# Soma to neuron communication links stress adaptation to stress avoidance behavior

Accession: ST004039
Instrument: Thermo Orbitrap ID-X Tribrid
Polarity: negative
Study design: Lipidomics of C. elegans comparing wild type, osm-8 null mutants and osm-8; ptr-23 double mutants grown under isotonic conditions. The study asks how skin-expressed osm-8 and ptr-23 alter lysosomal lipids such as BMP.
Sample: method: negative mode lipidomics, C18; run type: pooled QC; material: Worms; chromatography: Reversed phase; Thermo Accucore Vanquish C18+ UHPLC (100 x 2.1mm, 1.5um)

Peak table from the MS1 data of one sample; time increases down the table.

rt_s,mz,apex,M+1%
982,267.1601,5.5e4,-
982,459.2960,5.4e4,-
982,274.1012,5.0e4,-
982,447.1869,4.9e4,-
982,507.3540,4.7e4,-
983,1461.1458,2.9e5,-
983,292.1917,8.1e4,-
983,390.1847,7.0e4,-
983,411.2021,6.4e4,-
983,314.0099,5.7e4,-
983,517.2286,5.5e4,-
983,397.2955,4.9e4,-
983,301.0928,4.8e4,-
985,759.6010,2.3e5,49
985,280.2362,5.7e4,-
985,257.2396,4.5e4,-
986,845.6742,2.7e5,49
986,700.6091,1.6e5,-
986,844.6062,6.7e4,-
988,727.6088,3.0e5,-
988,585.5098,1.8e5,-
988,689.5354,1.5e5,45
988,365.2670,9.2e4,-
989,828.6563,2.6e5,-
989,656.5835,1.1e5,-
989,784.5853,9.4e4,-
991,469.3531,4.7e4,-
992,641.5470,2.4e5,-
992,760.5758,2.2e5,-
992,1472.1425,1.7e5,-
992,705.5626,1.4e5,-
992,595.5418,8.2e4,-
992,254.2205,7.7e4,-
992,305.1241,7.4e4,-
992,403.2698,7.3e4,-
992,559.3121,5.1e4,-
992,499.2909,4.9e4,-
994,313.0783,3.8e5,-
994,754.6184,2.5e5,51
994,702.5430,2.4e5,-
994,750.5862,2.1e5,46
994,791.5545,2.0e5,48
994,654.5680,2.0e5,-
994,728.5047,2.0e5,-
994,1488.1367,1.2e5,102
994,758.5226,9.8e4,-
994,684.5774,8.4e4,-
994,892.8333,8.3e4,-
994,448.2267,6.6e4,-
994,411.3112,6.2e4,-
994,577.2863,5.9e4,-
994,388.2055,5.6e4,-
994,427.3424,5.1e4,-
995,1480.1084,2.5e5,74
995,729.5200,1.9e5,-
995,462.2424,6.9e4,-
995,441.2491,6.3e4,-
995,325.3109,5.3e4,-
997,668.5110,1.3e5,-
997,848.6369,7.9e4,-
997,441.2855,6.1e4,-
997,559.3486,5.8e4,-
997,421.2439,5.8e4,-
997,455.3377,5.5e4,-
998,741.6238,7.7e4,-
998,577.3229,5.5e4,-
998,431.2647,5.4e4,-
1000,505.2289,6.2e4,-
1000,420.2316,5.2e4,-
1001,786.6453,4.0e5,49
1001,927.6773,2.3e5,46
1001,800.6614,1.9e5,-
1001,686.5937,1.6e5,-
1001,814.6402,1.6e5,-
1001,716.6045,1.5e5,-
1001,389.2906,7.7e4,-
1001,281.1394,7.4e4,-
1001,311.1135,5.7e4,-
1001,353.1602,5.2e4,-
1001,437.2389,4.7e4,-
1001,515.3223,4.4e4,-
1001,411.2385,4.3e4,-
1003,890.6927,3.5e5,-
1003,878.6990,3.1e5,23
1003,664.5883,1.8e5,-
1003,626.5475,1.6e5,-
1003,639.5204,1.6e5,40
1003,727.5510,8.0e4,-
1003,383.1708,7.4e4,-
1003,521.2601,7.2e4,-
1003,365.2670,6.8e4,-
1003,519.2444,6.7e4,-
1003,337.2361,6.4e4,-
1003,545.2602,5.5e4,-
1004,907.7109,2.2e5,50
1004,840.5726,1.8e5,-
1004,836.5785,8.5e4,-
1004,694.5985,7.4e4,-
1006,1373.1708,1.2e5,-
1006,887.6815,1.1e5,-
1006,820.5336,9.6e4,-
1006,473.2746,8.2e4,-
1006,940.6692,7.2e4,-
1006,334.1587,5.3e4,-
1006,478.2373,4.9e4,-
1006,529.3016,4.6e4,-
1006,573.3279,4.4e4,-
1006,359.2435,4.3e4,-
1008,730.6091,3.1e5,-
1008,1486.1554,2.4e5,63
1008,834.6222,2.3e5,-
1008,1490.1537,2.2e5,96
1008,730.6299,1.7e5,-
1008,793.5700,1.5e5,71
1008,274.1377,1.1e5,-
1008,515.2859,7.7e4,-
1008,413.2543,7.6e4,-
1008,575.3435,6.4e4,-
1008,471.2960,6.0e4,-
1008,499.2909,5.7e4,-
1008,289.0928,5.4e4,-
1008,340.2934,5.4e4,-
1008,301.0927,5.2e4,-
1008,543.2807,5.0e4,-
1009,703.5518,2.7e5,-
1009,608.5621,2.7e5,-
1009,671.5577,2.1e5,-
1009,1484.1396,1.5e5,89
1009,1461.1446,8.4e4,-
1009,355.2123,7.7e4,-
1009,457.2076,7.5e4,-
1009,369.2279,6.5e4,-
1009,455.3375,6.5e4,-
1009,404.2003,6.1e4,-
1009,587.3067,6.0e4,-
1009,391.2335,5.9e4,-
1009,385.2957,5.7e4,-
1009,395.3164,5.3e4,-
1009,479.2495,5.2e4,-
1009,497.3844,5.0e4,-
1009,402.2211,4.9e4,-
1009,331.2125,4.4e4,-
1011,874.6530,3.5e5,48
1011,641.5177,3.1e5,41
1011,848.6375,2.2e5,51
1011,475.2543,1.6e5,-
1011,315.2176,8.3e4,-
1011,491.2859,8.2e4,-
1011,726.6248,7.3e4,-
1011,441.2126,6.9e4,-
1011,455.2284,6.6e4,-
1011,353.2694,6.5e4,-
1011,273.1706,6.5e4,-
1011,339.1810,6.2e4,-
1011,397.2956,6.1e4,-
1011,485.2753,5.7e4,-
1011,441.3219,5.7e4,-
1011,385.1500,5.7e4,-
1011,413.3269,5.7e4,-
1011,443.3011,5.5e4,-
1011,509.2600,5.5e4,-
1011,383.2072,5.4e4,-
1011,397.3320,5.2e4,-
1011,358.1949,5.1e4,-
1012,957.6870,3.0e5,46
1012,878.6599,8.0e4,-
1012,299.2226,7.4e4,-
1012,423.4204,5.5e4,-
1012,473.2024,5.5e4,-
1012,411.2021,5.4e4,-
1012,321.1918,4.9e4,-
1012,295.1551,4.6e4,-
1012,481.2288,4.5e4,-
1012,290.9688,4.4e4,-
1014,551.5406,3.4e5,39
1014,796.5851,2.3e5,58
1014,894.5802,7.7e4,-
1014,912.6688,5.8e4,-
1014,435.2597,5.2e4,-
1014,311.1136,5.2e4,-
1014,367.2487,4.5e4,-
1014,339.2537,4.4e4,-
1015,866.5887,1.1e5,-
1015,782.6064,9.9e4,-
1015,349.1863,5.1e4,-
1017,893.6673,3.4e5,-
1017,972.6957,3.2e5,-
1017,746.5699,2.3e5,47
1017,882.6579,1.4e5,-
1018,427.2699,4.6e4,-
1018,316.1482,4.5e4,-
1020,685.5732,3.5e5,47
1020,822.6010,3.0e5,52
1020,798.5625,1.4e5,-
1020,783.5627,5.7e4,-
1020,920.5963,5.0e4,-
1021,838.5932,3.2e5,45
1021,583.5670,2.3e5,-
1021,682.5262,9.2e4,-
1021,613.5046,7.2e4,-
1021,656.5102,5.9e4,-
1021,989.7132,5.7e4,-
1021,317.9766,5.0e4,-
1021,270.2155,4.5e4,-
1023,757.6186,2.0e5,-
1023,798.6005,1.1e5,45
1023,995.7263,1.0e5,-
1023,847.6607,5.2e4,-
1024,337.2360,7.3e4,-
1024,305.0230,6.9e4,-
1024,846.6572,5.8e4,-
1026,714.6250,3.5e5,48
1026,941.6932,7.5e4,-
1026,741.5669,6.8e4,-
1027,670.5990,2.2e5,40
1027,875.6569,1.5e5,-
1027,834.6008,1.0e5,-
1027,769.5941,7.7e4,-
1029,854.5881,2.8e5,-
1029,708.6145,2.7e5,40
1029,746.5702,2.3e5,-
1030,866.3375,3.5e5,43
1030,1396.1710,3.2e5,89
1030,884.6732,1.5e5,-
1030,955.6885,1.2e5,-
1030,638.5728,8.1e4,-
1032,592.5661,2.4e5,-
1032,900.6681,2.2e5,69
1032,847.6894,1.8e5,84
1032,754.6191,1.6e5,-
1032,740.6037,1.4e5,-
1032,443.2470,1.2e5,-
1032,416.0217,1.1e5,-
1032,432.9533,7.7e4,-
1032,750.6245,6.6e4,-
1033,698.5930,3.7e5,35
1033,714.5878,3.1e5,-
1033,906.8477,2.9e5,61
1033,752.6037,2.6e5,-
1033,665.5833,2.4e5,-
1033,1350.2092,2.3e5,-
1033,711.5895,2.0e5,-
1033,1283.1424,1.9e5,-
1033,878.8165,1.9e5,64
1033,706.6098,1.7e5,-
1033,710.5933,1.6e5,-
1033,705.5643,1.6e5,-
1033,709.6342,1.5e5,-
1033,752.5499,1.4e5,48
1033,854.6717,1.4e5,-
1033,741.6080,1.2e5,-
1033,742.6190,1.2e5,-
1033,763.5937,7.4e4,-
1033,353.1965,7.0e4,-
1033,531.2445,5.9e4,-
1035,717.5669,3.7e5,-
1035,772.5371,3.6e5,38
1035,805.6165,3.5e5,37
1035,796.6297,3.4e5,50
1035,786.6085,2.0e5,-
1035,838.6766,2.0e5,39
1035,712.6090,1.6e5,-
1035,780.6348,1.3e5,-
1035,752.6401,8.1e4,-
1035,325.2747,5.5e4,-
1036,877.6996,1.3e5,-
1036,281.1394,6.0e4,-
1038,904.7084,3.2e5,-
1038,822.6004,1.8e5,-
1038,463.2546,5.0e4,-
1038,297.2070,5.0e4,-
1040,690.5803,3.5e5,-
1040,814.5860,3.0e5,61
1040,941.6923,1.9e5,57
1040,776.6400,1.7e5,-
1040,381.3372,8.3e4,-
1040,744.6342,8.0e4,-
1041,768.5917,3.1e5,50
1041,708.6143,2.6e5,45
1041,817.6557,1.1e5,-
1041,741.6267,9.0e4,-
1041,648.5930,8.1e4,-
1041,355.2851,6.5e4,-
1041,374.1898,6.2e4,-
1041,375.2384,5.7e4,-
1041,501.2337,5.6e4,-
1041,431.2647,5.0e4,-
1041,397.3320,4.3e4,-
1043,680.5828,3.1e5,-
1043,934.6976,2.7e5,75
1043,407.1920,1.4e5,-
1043,327.2539,1.1e5,-
1043,854.5881,1.0e5,-
1043,419.1920,9.4e4,-
1043,449.2390,7.5e4,-
1043,501.2703,7.4e4,-
1043,531.3173,6.9e4,-
1043,283.2278,6.7e4,-
1043,289.1655,6.6e4,-
1043,359.1345,6.6e4,-
1043,547.3122,6.4e4,-
1043,858.6663,6.4e4,-
1043,427.1970,6.3e4,-
1043,521.2602,5.6e4,-
1043,341.1236,5.3e4,-
1043,563.3070,5.1e4,-
1043,447.2597,5.1e4,-
1043,551.3068,4.7e4,-
1043,330.1639,4.5e4,-
1044,826.5936,3.2e5,42
1044,1000.7351,1.5e5,58
1044,503.2496,8.1e4,-
1044,465.2340,7.7e4,-
1044,517.3017,7.4e4,-
1044,549.2916,6.8e4,-
1044,443.2648,6.7e4,-
1044,515.2860,6.6e4,-
1044,421.2440,6.1e4,-
1044,325.1292,5.8e4,-
1044,334.1588,5.6e4,-
1044,369.2644,5.3e4,-
1044,413.2906,5.2e4,-
1044,367.2487,5.2e4,-
1044,316.1482,5.1e4,-
1044,437.2389,5.0e4,-
1044,447.1869,5.0e4,-
1044,411.3478,4.9e4,-
1044,332.1430,4.5e4,-
1044,355.2487,4.4e4,-
1044,429.2857,4.3e4,-
1044,299.2016,4.3e4,-
1046,667.5516,3.9e5,49
1046,749.5869,2.0e5,64
1046,463.2184,8.8e4,-
1046,457.2441,7.8e4,-
1046,357.2279,6.7e4,-
1046,471.2598,6.3e4,-
1046,491.2859,6.2e4,-
1046,471.2233,6.2e4,-
1046,383.1708,6.0e4,-
1046,385.2593,5.8e4,-
1046,457.2076,5.7e4,-
1046,397.2229,5.6e4,-
1046,271.0824,5.5e4,-
1046,256.1998,5.2e4,-
1046,507.2446,5.2e4,-
1046,343.2486,4.9e4,-
1046,391.2335,4.7e4,-
1046,513.2700,4.6e4,-
1046,509.2602,4.5e4,-
1047,971.7026,1.8e5,59
1047,889.6743,1.1e5,-
1047,623.5726,7.7e4,-
1047,267.1238,7.2e4,-
1047,315.1085,6.1e4,-
1047,475.2910,5.0e4,-
1047,434.2111,4.8e4,-
1049,880.6038,1.6e5,56
1049,339.1447,6.8e4,-
1049,519.2446,4.8e4,-
1050,757.6222,2.9e5,52
1050,760.5853,2.7e5,54
1050,844.6870,2.0e5,-
1050,986.7116,1.3e5,-
1050,682.5260,6.6e4,-
1052,655.5073,5.2e4,-
1053,770.6061,3.9e5,55
1053,730.5743,2.7e5,-
1053,730.5472,2.0e5,-
1053,1003.7292,8.8e4,-
1053,852.6090,4.3e4,-
1055,672.5700,4.0e5,-
1055,796.5756,2.7e5,59
1055,783.5926,1.1e5,-
1055,319.1398,8.2e4,-
1055,313.2019,5.1e4,-
1055,432.2318,4.9e4,-
1055,530.4658,4.6e4,-
1056,787.6322,1.0e5,-
1056,908.5964,9.1e4,-
1056,787.3765,7.3e4,-
1056,413.1814,6.3e4,-
1056,301.0928,5.0e4,-
1056,289.0305,4.6e4,-
1058,841.6398,2.9e5,-
1058,888.6689,2.3e5,-
1058,705.5672,2.0e5,44
1059,657.5785,3.3e5,43
1059,848.6169,1.1e5,-
1061,873.7056,3.0e5,-
1061,687.5569,1.8e5,-
1061,803.5800,9.6e4,-
1061,988.7362,8.4e4,-
1061,692.6199,6.4e4,-
1061,783.6133,5.5e4,-
1062,687.5886,2.7e5,-
1062,624.5925,2.6e5,-
1062,889.6723,2.5e5,41
1062,868.6036,2.3e5,-
1062,838.5930,2.2e5,43
